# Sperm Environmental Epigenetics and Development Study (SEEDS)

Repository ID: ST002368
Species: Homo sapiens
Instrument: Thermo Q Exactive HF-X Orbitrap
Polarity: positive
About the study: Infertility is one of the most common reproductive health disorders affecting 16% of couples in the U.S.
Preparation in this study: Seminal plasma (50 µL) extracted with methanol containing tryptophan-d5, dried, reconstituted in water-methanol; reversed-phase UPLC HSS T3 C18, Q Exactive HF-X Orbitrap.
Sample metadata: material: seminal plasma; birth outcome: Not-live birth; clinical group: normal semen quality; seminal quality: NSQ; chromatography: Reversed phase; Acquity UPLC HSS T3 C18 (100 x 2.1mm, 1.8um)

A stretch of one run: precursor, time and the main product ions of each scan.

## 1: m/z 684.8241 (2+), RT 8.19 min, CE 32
data = [(102.0551,6),(110.0716,6),(129.1018,3),(130.0500,5),(136.0757,3),(147.0766,5),(227.0668,5),(283.1036,3),(356.1093,8),(378.0901,3),(441.1989,4),(469.1945,8),(525.2426,2),(529.2823,2),(571.8014,2),(582.2796,4),(611.8009,2),(640.3475,2),(671.2803,2),(676.3148,5),(676.8234,2),(684.8292,100),(688.3052,9),(689.3100,2),(787.3752,11),(788.3683,3),(900.4492,8),(1108.5227,3)]

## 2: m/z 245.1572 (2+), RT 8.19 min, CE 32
data = [(70.0655,37),(81.0705,14),(84.9604,17),(104.1077,11),(113.0342,41),(120.0814,49),(131.0882,14),(154.0744,13),(168.9259,14),(183.9131,100),(185.1331,27),(185.9280,13),(199.9442,32),(200.1231,14),(201.9248,28),(202.8720,17),(203.8823,11),(203.9410,14),(209.1277,14),(213.9606,29),(217.9533,53),(218.8692,41),(220.8871,23),(227.1464,38),(231.0467,36),(231.9712,28),(236.1522,46),(236.6538,16)]

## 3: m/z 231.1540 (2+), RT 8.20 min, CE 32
data = [(54.3500,16),(84.0805,40),(84.9601,46),(105.0331,24),(134.4023,17),(144.9971,21),(159.0153,25),(169.0097,20),(170.9157,26),(171.0112,18),(171.1159,21),(183.9132,38),(185.0063,34),(188.9262,26),(198.9850,33),(199.0226,65),(200.1536,25),(202.9683,19),(203.0183,45),(216.9198,23),(217.0330,100),(222.1494,37),(222.6481,23),(248.1604,17),(362.4749,24)]

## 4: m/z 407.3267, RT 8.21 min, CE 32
data = [(72.0809,11),(86.0963,5),(162.1296,2),(222.1493,3),(318.2422,4),(336.2531,43),(390.3005,19),(407.3243,100)]

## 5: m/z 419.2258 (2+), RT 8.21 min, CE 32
data = [(86.0965,100),(132.1020,10),(143.1178,5),(171.1131,10),(297.1331,5),(339.6821,7),(419.2233,8),(452.1899,4),(498.1906,6),(565.2761,5),(593.2656,8),(611.2804,6),(667.3373,10),(706.3476,4),(724.3617,24),(725.3562,6)]

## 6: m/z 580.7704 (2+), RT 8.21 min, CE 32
data = [(86.0968,7),(110.0711,7),(113.0716,4),(120.0812,100),(121.0844,7),(183.1493,7),(201.1236,4),(249.1236,12),(255.1100,6),(267.1337,25),(320.6438,8),(355.1717,7),(369.1690,18),(369.6707,5),(391.1652,8),(411.7145,14),(526.2377,10),(549.7744,12),(550.2762,5),(612.2859,8),(623.2614,6),(640.2802,53),(641.2835,14),(684.2756,13),(822.4214,14),(823.4181,5),(850.4164,31),(851.4193,12)]

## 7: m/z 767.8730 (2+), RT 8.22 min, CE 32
data = [(110.0718,100),(120.0817,22),(129.1019,55),(130.0494,14),(136.0758,50),(145.0973,19),(147.0771,22),(159.0488,13),(201.1266,12),(208.1094,12),(212.1039,15),(226.1203,20),(243.1444,12),(244.0916,16),(245.0728,12),(256.1308,18),(310.0996,12),(371.1575,22),(389.2048,19),(456.1638,11),(500.1937,26),(503.2557,17),(613.2758,21),(666.3132,31),(667.3174,12),(726.3569,21),(765.3831,26),(878.4525,15)]

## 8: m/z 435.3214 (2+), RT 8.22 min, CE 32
data = [(84.0448,17),(84.0807,8),(86.0965,100),(101.0708,25),(110.0713,12),(112.1119,16),(171.1122,8),(220.0730,9),(226.0730,11),(235.0786,9),(290.1009,13),(299.1086,27),(304.0981,15),(312.6037,8),(313.1050,88),(313.6060,23),(355.6521,20),(369.6471,21),(370.1464,10),(376.1615,19),(391.1667,24),(391.6664,11),(417.2189,9),(426.1882,9),(426.3154,20),(426.8167,7),(435.3210,32),(467.1341,16)]

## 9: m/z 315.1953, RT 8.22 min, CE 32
data = [(81.0692,9),(86.0965,21),(105.0694,10),(135.0815,8),(143.1194,11),(145.0631,14),(167.8772,10),(171.1137,17),(199.1153,9),(279.1731,19),(297.1863,36),(301.0588,54),(315.1975,100)]

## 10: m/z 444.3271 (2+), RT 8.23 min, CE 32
data = [(81.0703,11),(84.0809,21),(98.0965,9),(99.0803,8),(103.1218,5),(110.0713,6),(112.1121,52),(129.1386,17),(172.1781,4),(262.1818,5),(329.0790,6),(357.2003,5),(371.2636,5),(375.2141,9),(399.7907,12),(400.2495,9),(408.3096,4),(408.8016,9),(412.1128,12),(417.3097,16),(417.8049,16),(426.3221,38),(426.8173,24),(430.1279,14),(434.8156,9),(435.3224,100),(435.8254,47),(806.2822,5)]

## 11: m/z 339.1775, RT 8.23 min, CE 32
data = [(56.0028,5),(202.8723,6),(218.8676,7),(322.9512,8),(339.1786,100)]

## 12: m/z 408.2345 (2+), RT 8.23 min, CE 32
data = [(84.0444,23),(86.0964,100),(101.0712,12),(128.0345,10),(129.0659,5),(132.1020,31),(171.1146,6),(213.1120,4),(222.1151,4),(230.6286,4),(245.1842,6),(286.1442,6),(390.2278,6),(408.2329,30),(443.2239,5),(460.2468,4),(571.2902,8)]

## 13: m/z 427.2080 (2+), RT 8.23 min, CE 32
data = [(86.0964,26),(212.0876,2),(218.0864,3),(227.0914,16),(227.5892,3),(234.5798,3),(241.0905,4),(249.6018,3),(282.6098,3),(291.1211,18),(291.6157,11),(305.1184,17),(305.6146,9),(314.1239,32),(314.6241,6),(340.1301,2),(347.6620,14),(348.1613,4),(353.1480,3),(361.6597,6),(362.1551,5),(370.6660,53),(371.1668,13),(409.2397,3),(409.6881,4),(418.2004,3),(418.6945,5),(427.2083,100)]

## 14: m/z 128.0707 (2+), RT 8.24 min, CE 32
data = [(57.0446,8),(82.0652,85),(86.0594,8),(96.9371,8),(97.0032,6),(100.0758,21),(113.0187,22),(114.9478,4),(115.0146,100),(128.0697,77),(133.0247,12)]

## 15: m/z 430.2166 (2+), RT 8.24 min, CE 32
data = [(86.0965,33),(136.1841,3),(171.1109,3),(217.0740,3),(354.6665,4),(364.1560,5),(373.6722,6),(386.2277,9),(421.6912,4),(430.2165,100),(611.2778,3),(724.3426,5),(837.4385,18),(838.4388,6)]

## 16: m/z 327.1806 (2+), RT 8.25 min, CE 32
data = [(95.0486,4),(98.9836,6),(107.0495,13),(110.0720,10),(119.0490,16),(123.0439,28),(147.0437,17),(165.0549,21),(222.1575,5),(272.1696,4),(281.1743,30),(281.6767,11),(304.1780,89),(304.6795,32),(327.1816,100),(334.2386,26),(335.2404,4),(443.3049,7)]

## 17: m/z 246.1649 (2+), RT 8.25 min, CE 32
data = [(70.0652,6),(114.1031,5),(165.9039,7),(168.9266,6),(183.8750,4),(183.9122,100),(185.9286,14),(199.9432,32),(201.9232,25),(203.9384,17),(213.9593,35),(215.1661,5),(217.9539,53),(223.1637,5),(228.1542,9),(231.9696,24),(236.6523,7),(237.1589,21),(237.6639,7)]

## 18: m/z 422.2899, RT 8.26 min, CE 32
data = [(70.0652,86),(138.0904,4),(152.1066,8),(299.1976,6),(306.1678,6),(317.2121,12),(335.2232,5),(390.2286,4),(404.2712,4),(422.2869,100)]

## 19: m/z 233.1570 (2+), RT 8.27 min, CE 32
data = [(70.0650,6),(84.9603,18),(99.0803,15),(114.1023,5),(131.0865,10),(153.1024,52),(153.6046,7),(155.0385,30),(156.9936,5),(167.1006,21),(171.0070,9),(173.0488,70),(173.0805,6),(175.0016,8),(175.1196,7),(183.0341,11),(187.0013,13),(189.0178,13),(191.0588,11),(201.0459,100),(202.9855,8),(205.0104,27),(215.1053,7),(215.1454,5),(219.0217,56),(220.9946,9),(224.1517,11),(233.1585,36)]

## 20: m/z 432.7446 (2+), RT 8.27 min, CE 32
data = [(84.0446,13),(84.0809,19),(86.0967,28),(87.0554,17),(101.0708,17),(110.0718,8),(120.0813,41),(129.1027,43),(133.0615,32),(136.0758,38),(162.0924,11),(197.1310,9),(207.1129,100),(217.0837,12),(235.1071,9),(240.1357,16),(241.1334,9),(245.0776,27),(260.1960,15),(296.1252,12),(358.1647,19),(370.2337,13),(388.2460,95),(389.2452,18),(414.1905,9),(471.2363,9),(502.3261,9),(630.3615,12)]

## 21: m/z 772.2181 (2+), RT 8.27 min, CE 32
data = [(110.0713,100),(120.0814,42),(129.1024,58),(130.0493,8),(136.0746,25),(166.0593,8),(185.1650,8),(195.0845,14),(198.1240,7),(201.1204,7),(209.0910,7),(212.0887,7),(227.0650,6),(245.0749,14),(248.1110,6),(302.8132,7),(480.5209,7),(729.3428,9),(767.3714,10),(767.8755,15),(768.1366,13),(904.4437,9),(1521.3705,97),(1522.3645,70)]

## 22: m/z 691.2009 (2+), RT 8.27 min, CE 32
data = [(101.0709,6),(110.0716,19),(112.1112,2),(120.0808,11),(126.0543,5),(129.1022,8),(132.1021,5),(136.0749,3),(138.0548,3),(144.0651,3),(186.0755,3),(201.1238,7),(204.0862,2),(274.0924,4),(381.1722,2),(460.2780,4),(684.3662,2),(687.5517,3),(687.9462,5),(688.3709,3),(691.1926,100),(702.3652,2),(839.7880,2),(1341.3618,2),(1342.4106,2),(1359.3862,20),(1360.3837,15),(1361.3923,8)]

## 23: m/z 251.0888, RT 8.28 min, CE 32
data = [(56.9924,6),(71.0572,6),(84.9603,8),(98.9846,12),(159.0157,7),(173.0112,9),(174.9526,13),(188.9691,53),(192.1718,7),(192.9636,12),(202.9895,9),(204.9658,10),(206.9799,100),(218.9798,46),(220.9967,11),(233.0774,8),(236.9914,60),(251.0861,71)]

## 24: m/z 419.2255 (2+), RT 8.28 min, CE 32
data = [(68.8445,11),(72.4601,11),(75.8150,12),(84.0451,11),(86.0964,100),(112.5247,12),(129.1018,16),(132.1016,15),(136.4191,11),(160.0367,16),(178.6291,11),(215.8034,17),(302.7614,13),(498.1758,13),(539.6786,13),(724.3506,31)]

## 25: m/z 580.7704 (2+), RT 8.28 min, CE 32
data = [(84.0443,5),(84.0813,5),(86.0963,9),(110.0716,23),(120.0815,16),(127.0329,14),(129.1026,5),(145.0433,6),(201.1237,9),(459.2331,9),(518.3051,6),(536.3156,100),(537.3188,24),(551.9135,6),(558.8167,5),(559.3168,4),(704.3318,5),(850.4197,5)]

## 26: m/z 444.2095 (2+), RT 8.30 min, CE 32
data = [(81.0703,18),(84.0440,15),(84.0809,42),(86.0961,29),(88.0394,24),(112.1123,45),(133.0607,21),(136.0755,18),(155.0428,21),(172.0285,15),(181.0609,25),(217.0822,58),(245.0785,40),(318.1068,18),(329.0791,37),(347.0887,29),(412.1169,100),(417.1746,14),(425.8120,18),(426.3147,19),(430.1292,98),(434.8224,32),(435.3205,62),(435.8220,19),(444.2143,37),(530.2593,23),(626.3116,17),(643.3323,42)]

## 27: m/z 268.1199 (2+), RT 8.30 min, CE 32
data = [(81.0696,30),(107.0491,18),(114.1021,17),(115.0286,14),(130.0496,11),(136.0617,14),(250.1098,100),(250.6120,23),(259.1151,21),(345.1395,11)]

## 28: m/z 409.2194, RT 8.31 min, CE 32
data = [(86.0964,1),(129.1017,1),(286.3289,1),(391.2128,3),(409.2206,100)]

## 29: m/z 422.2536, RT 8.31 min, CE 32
data = [(70.0651,7),(79.0535,2),(81.0695,6),(86.0965,10),(93.0698,3),(96.0443,16),(99.0796,3),(114.0541,5),(116.0701,2),(119.0856,2),(120.0808,4),(121.1002,2),(129.1016,6),(131.0858,3),(142.0500,44),(159.1171,3),(169.0994,2),(180.1024,3),(185.1311,3),(196.0957,2),(215.1389,3),(243.1773,3),(261.1847,4),(306.1703,6),(386.2311,6),(390.2264,3),(404.2433,20),(422.2578,100)]

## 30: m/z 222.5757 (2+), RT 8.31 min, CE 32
data = [(84.0445,7),(207.0320,8),(225.0430,100),(227.0215,10)]

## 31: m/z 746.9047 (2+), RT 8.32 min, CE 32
data = [(110.0715,37),(116.0706,9),(120.0812,20),(129.1020,52),(132.2265,4),(136.0768,13),(147.0766,6),(185.1647,5),(186.1255,11),(195.0858,4),(201.1233,11),(207.1131,27),(208.1146,5),(213.1653,4),(234.1094,8),(235.1068,8),(276.1442,5),(363.1627,11),(375.4897,5),(381.1779,7),(419.2285,6),(419.7832,4),(425.2083,4),(737.8951,8),(738.3972,5),(746.9029,100),(785.3759,5),(922.4640,7)]

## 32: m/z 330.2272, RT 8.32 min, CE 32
data = [(85.0283,32),(141.1276,42),(169.1221,45),(297.8727,12),(302.8057,15),(330.2317,100)]

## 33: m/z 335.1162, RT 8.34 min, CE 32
data = [(56.9650,5),(115.0069,2),(263.0965,2),(273.1167,4),(275.0965,3),(291.1349,9),(299.0961,3),(299.2019,2),(317.1062,44),(317.1986,2),(335.1199,100)]

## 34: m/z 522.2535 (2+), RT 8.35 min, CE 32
data = [(87.0555,13),(88.0394,12),(112.0872,10),(113.0709,10),(152.0701,11),(157.0611,15),(183.1131,14),(185.0557,10),(201.1235,20),(211.1078,15),(212.1396,39),(229.1185,17),(239.1017,22),(239.1505,12),(240.1352,30),(241.1301,11),(251.1379,11),(256.1288,59),(284.1235,35),(310.1768,12),(416.1762,12),(433.2030,14),(470.2254,10),(532.2729,52),(661.3152,78),(662.3154,18),(760.3839,100),(761.3870,27)]

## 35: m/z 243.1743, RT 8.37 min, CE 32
data = [(81.0702,3),(91.0549,3),(93.0703,3),(95.0854,3),(117.0700,15),(119.0859,4),(129.0703,5),(131.0856,13),(133.1015,4),(141.0706,4),(143.0857,14),(145.1012,15),(147.0800,3),(155.0857,6),(157.1011,6),(159.1180,5),(161.0964,5),(169.1013,13),(173.0973,3),(173.1336,2),(183.1170,14),(185.1326,30),(187.1117,5),(197.1325,4),(199.1479,3),(201.1283,4),(225.1643,23),(243.1761,100)]

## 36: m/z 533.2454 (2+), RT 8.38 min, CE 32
data = [(74.0601,8),(84.0445,21),(84.0810,4),(86.0965,45),(102.0556,5),(110.0712,32),(120.0818,5),(129.1025,4),(136.0756,19),(201.1236,5),(212.1399,6),(240.1352,5),(301.1243,5),(446.7283,11),(511.2503,100),(511.7520,49),(512.2288,9),(515.2952,7),(620.8031,5),(685.3228,7)]

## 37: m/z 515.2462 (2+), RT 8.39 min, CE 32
data = [(72.0809,100),(81.0702,10),(87.0551,10),(88.0394,10),(108.0810,16),(129.1013,9),(152.0714,12),(157.0612,13),(187.1077,15),(212.1398,24),(239.1020,16),(239.1517,14),(240.1367,15),(251.1384,10),(256.1280,50),(284.1245,27),(398.1957,33),(399.1992,37),(416.1799,10),(433.2022,11),(463.2173,13),(497.2775,10),(532.2734,74),(533.2764,11),(647.2995,65),(648.3011,14),(746.3696,63),(747.3680,19)]

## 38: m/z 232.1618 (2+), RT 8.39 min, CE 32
data = [(55.0548,8),(81.0701,7),(84.0808,36),(85.0284,7),(86.0962,7),(93.0705,14),(121.0849,5),(143.0702,9),(167.1129,7),(173.0493,5),(174.1212,16),(183.9122,18),(186.0901,14),(191.1497,7),(192.1575,9),(193.1288,25),(193.6301,7),(200.1542,11),(201.0445,9),(209.1592,9),(214.1519,100),(214.6532,29),(217.9548,8),(219.0284,6),(223.1567,39),(223.6581,8),(335.2326,9),(403.2926,13)]

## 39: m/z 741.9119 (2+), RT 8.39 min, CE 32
data = [(129.0661,2),(129.1023,41),(130.0502,6),(147.0767,10),(185.1644,2),(186.1237,5),(195.1144,3),(197.1285,5),(216.0980,5),(240.1345,11),(258.1449,2),(260.1602,5),(482.2594,2),(577.3343,5),(595.3445,9),(643.3397,2),(654.8793,2),(660.3687,5),(668.8756,3),(694.4163,6),(733.4045,2),(741.9157,100),(789.4094,4),(823.4579,3),(888.4774,4),(1001.5690,2)]

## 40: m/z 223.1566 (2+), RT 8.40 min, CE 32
data = [(84.0443,4),(207.0320,7),(214.1513,6),(225.0429,100),(227.0216,10)]

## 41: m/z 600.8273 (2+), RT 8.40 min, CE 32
data = [(84.0443,9),(84.0808,25),(86.0965,32),(110.0718,20),(110.0965,5),(112.1120,10),(128.0714,10),(129.1022,48),(130.0491,7),(136.0755,5),(147.0769,11),(155.1188,6),(185.1647,4),(186.1243,12),(201.1244,8),(234.1073,10),(241.1552,16),(269.1487,15),(397.2397,6),(419.2242,7),(444.7638,5),(510.3361,8),(548.2751,7),(578.8324,100),(579.3318,50),(647.3423,9),(760.4153,6),(888.5110,5)]

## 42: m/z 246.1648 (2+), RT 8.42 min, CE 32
data = [(55.0550,7),(70.0653,17),(81.0703,7),(87.0797,7),(112.0872,13),(114.1027,24),(174.1274,7),(175.1170,13),(183.9121,53),(193.1362,8),(199.9429,21),(201.1683,8),(201.9239,8),(206.1607,11),(207.1326,19),(208.1393,22),(213.9591,19),(214.1580,20),(215.1649,18),(216.1356,12),(217.9533,20),(223.1617,27),(228.1546,52),(228.6549,16),(231.9709,9),(237.1597,100),(237.6606,26),(246.1667,8)]

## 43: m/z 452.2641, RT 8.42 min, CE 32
data = [(81.0700,7),(84.0442,8),(95.0851,5),(102.0550,5),(119.0859,5),(126.0550,9),(130.0502,97),(130.0726,4),(172.0606,26),(336.1898,5),(420.2407,4),(434.2551,19),(452.2697,100)]

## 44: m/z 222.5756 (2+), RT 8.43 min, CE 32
data = [(207.0321,7),(225.0429,100),(227.0217,10)]

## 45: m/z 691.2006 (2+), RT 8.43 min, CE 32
data = [(101.0702,2),(102.0535,1),(110.0716,10),(120.0811,6),(129.1021,4),(136.0752,3),(172.7835,1),(172.9110,1),(201.1237,2),(319.1462,1),(462.2790,1),(685.3159,1),(686.3231,1),(687.3443,2),(687.7476,2),(687.9578,2),(688.1730,2),(691.1946,100),(742.3828,1),(840.4548,1),(877.4811,1),(1341.3892,2),(1342.3566,1),(1358.7107,1),(1359.3885,21),(1360.3822,12)]

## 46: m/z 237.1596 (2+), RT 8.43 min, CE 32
data = [(59.2655,5),(59.2730,7),(70.0650,4),(73.0469,15),(81.0697,6),(84.9592,4),(89.0416,4),(91.0564,6),(95.0853,6),(107.0517,7),(114.1028,5),(123.0421,5),(174.9540,6),(181.1018,6),(188.9700,4),(192.9653,11),(195.1178,11),(204.9656,9),(206.9783,6),(207.0320,7),(207.0708,24),(222.9790,19),(223.0634,100),(225.0806,5),(228.1539,17),(228.6548,5)]

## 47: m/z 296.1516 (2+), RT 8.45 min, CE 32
data = [(69.5759,5),(84.0441,52),(84.0803,9),(85.0480,6),(130.0496,52),(131.6584,5),(173.7097,5),(208.8815,6),(213.8832,6),(225.8859,7),(255.1546,10),(263.8957,8),(281.0503,19),(281.9081,12),(283.0301,22),(287.1637,9),(287.6732,9),(296.1510,81),(299.0618,100),(334.2409,8),(417.3114,29),(461.3001,22),(462.3197,9),(569.3143,65),(570.3246,9)]

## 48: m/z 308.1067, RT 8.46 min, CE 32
data = [(70.0425,36),(190.8734,40),(208.8833,45),(262.8927,42),(308.1086,100)]

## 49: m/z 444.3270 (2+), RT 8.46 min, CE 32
data = [(72.0807,23),(81.0699,28),(84.0809,60),(86.0965,96),(98.0968,15),(99.0810,18),(102.0551,17),(110.0716,19),(112.1120,73),(129.1390,24),(284.1638,17),(329.0825,19),(347.0910,13),(381.1745,30),(382.2333,21),(400.2459,25),(412.1173,43),(417.3061,20),(417.8112,21),(425.8089,28),(426.3131,31),(426.8184,18),(430.1308,35),(434.8140,80),(435.3227,100),(435.8247,47),(437.7094,18),(444.3328,78)]

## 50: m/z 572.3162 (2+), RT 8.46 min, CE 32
data = [(84.0445,21),(84.0814,12),(86.0965,77),(101.0712,8),(106.9431,7),(110.0713,69),(133.0621,23),(201.1247,36),(229.1153,12),(381.1715,20),(418.2625,11),(437.7235,14),(479.3150,19),(572.3146,100),(616.3615,10),(678.3628,12)]

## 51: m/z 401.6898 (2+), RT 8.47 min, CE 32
data = [(70.0655,21),(84.0443,23),(85.0283,7),(86.0965,26),(102.0556,19),(110.0591,8),(112.0870,23),(128.0706,11),(130.0647,21),(132.0811,8),(144.0800,6),(146.0592,20),(154.0500,27),(159.0915,59),(188.0704,100),(189.0731,11),(205.0972,28),(257.1128,9),(268.1416,6),(347.6897,7),(360.6747,8),(379.6938,10),(423.1957,10),(441.2119,19),(467.1835,6),(474.2778,23),(554.2926,8),(613.3108,11)]
